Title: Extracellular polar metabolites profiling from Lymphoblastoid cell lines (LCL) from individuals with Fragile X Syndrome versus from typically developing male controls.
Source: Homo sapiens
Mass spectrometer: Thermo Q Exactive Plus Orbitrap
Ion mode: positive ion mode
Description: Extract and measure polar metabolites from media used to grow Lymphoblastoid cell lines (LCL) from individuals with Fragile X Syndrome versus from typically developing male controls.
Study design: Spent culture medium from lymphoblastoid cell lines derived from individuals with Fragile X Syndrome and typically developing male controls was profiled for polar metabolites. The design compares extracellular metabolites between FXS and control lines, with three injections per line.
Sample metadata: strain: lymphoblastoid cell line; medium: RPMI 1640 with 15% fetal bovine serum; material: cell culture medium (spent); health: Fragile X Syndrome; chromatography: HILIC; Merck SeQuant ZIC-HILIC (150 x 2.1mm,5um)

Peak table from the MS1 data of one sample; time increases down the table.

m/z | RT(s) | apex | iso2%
173.165 | 468 | 5.4e4 | -
107.090 | 468 | 5.3e4 | -
282.064 | 468 | 4.6e4 | -
139.018 | 468 | 4.5e4 | -
525.473 | 468 | 3.8e4 | -
405.189 | 470 | 3.3e5 | -
144.982 | 470 | 3.3e5 | -
332.095 | 470 | 3.2e5 | -
351.158 | 470 | 2.2e5 | -
227.100 | 470 | 1.5e5 | -
142.134 | 470 | 1.5e5 | -
146.980 | 470 | 1.1e5 | -
184.045 | 470 | 6.2e4 | -
75.064 | 470 | 4.6e4 | -
109.101 | 470 | 4.5e4 | -
169.097 | 470 | 4.3e4 | -
198.124 | 470 | 3.3e4 | -
244.097 | 471 | 3.6e5 | -
164.029 | 471 | 2.7e5 | -
165.051 | 471 | 2.5e5 | -
162.076 | 471 | 1.3e5 | -
406.131 | 471 | 8.8e4 | -
180.062 | 471 | 6.9e4 | -
602.189 | 471 | 6.4e4 | -
252.048 | 471 | 6.2e4 | -
172.985 | 471 | 5.3e4 | -
214.012 | 473 | 2.7e5 | -
141.983 | 473 | 1.5e5 | -
307.026 | 473 | 1.2e5 | -
244.079 | 473 | 1.1e5 | -
261.121 | 473 | 1.0e5 | -
216.066 | 473 | 9.1e4 | -
193.095 | 473 | 9.0e4 | -
307.099 | 473 | 9.0e4 | -
198.017 | 473 | 7.6e4 | -
189.087 | 473 | 4.3e4 | -
139.988 | 474 | 3.4e5 | -
196.064 | 474 | 3.3e5 | -
390.105 | 474 | 2.7e5 | -
950.819 | 474 | 1.7e5 | -
407.075 | 474 | 1.3e5 | -
216.007 | 474 | 1.0e5 | -
163.133 | 474 | 6.4e4 | -
406.192 | 474 | 5.7e4 | -
143.019 | 474 | 5.5e4 | -
219.134 | 476 | 3.5e5 | -
273.108 | 476 | 2.5e5 | -
96.056 | 476 | 1.5e5 | -
179.037 | 476 | 1.5e5 | -
156.042 | 476 | 1.1e5 | -
185.165 | 476 | 8.4e4 | -
218.045 | 476 | 7.5e4 | -
151.086 | 476 | 7.4e4 | -
166.064 | 476 | 7.0e4 | -
445.164 | 476 | 6.5e4 | -
179.118 | 476 | 5.2e4 | -
331.111 | 477 | 2.1e5 | -
188.066 | 477 | 1.6e5 | -
171.087 | 477 | 9.9e4 | -
178.086 | 477 | 8.3e4 | -
263.017 | 477 | 8.0e4 | -
290.134 | 477 | 6.6e4 | -
128.107 | 477 | 6.1e4 | -
319.038 | 479 | 3.6e5 | -
158.081 | 479 | 2.7e5 | -
341.023 | 479 | 1.4e5 | -
140.071 | 479 | 8.7e4 | -
101.060 | 479 | 7.9e4 | -
353.184 | 479 | 7.7e4 | -
160.152 | 479 | 5.4e4 | -
140.986 | 480 | 2.3e5 | -
164.092 | 480 | 2.1e5 | -
291.118 | 480 | 1.2e5 | -
335.094 | 480 | 1.1e5 | -
281.029 | 480 | 7.4e4 | -
124.044 | 480 | 7.2e4 | -
259.140 | 480 | 4.9e4 | -
154.047 | 481 | 2.8e5 | -
176.029 | 481 | 2.0e5 | -
270.038 | 481 | 1.6e5 | -
190.050 | 481 | 8.0e4 | -
87.079 | 483 | 1.9e5 | -
803.845 | 483 | 1.6e5 | -
82.014 | 483 | 8.2e4 | -
320.114 | 483 | 7.8e4 | -
221.018 | 484 | 2.4e5 | -
343.054 | 484 | 1.4e5 | -
491.179 | 484 | 1.3e5 | -
277.032 | 484 | 9.6e4 | -
284.079 | 484 | 6.9e4 | -
301.043 | 484 | 6.3e4 | -
209.033 | 486 | 3.1e5 | -
389.178 | 486 | 2.4e5 | -
122.071 | 486 | 1.5e5 | -
211.028 | 486 | 1.3e5 | -
252.144 | 486 | 1.2e5 | -
117.959 | 486 | 1.1e5 | -
362.083 | 486 | 9.7e4 | -
115.050 | 487 | 2.2e5 | -
468.140 | 487 | 1.6e5 | -
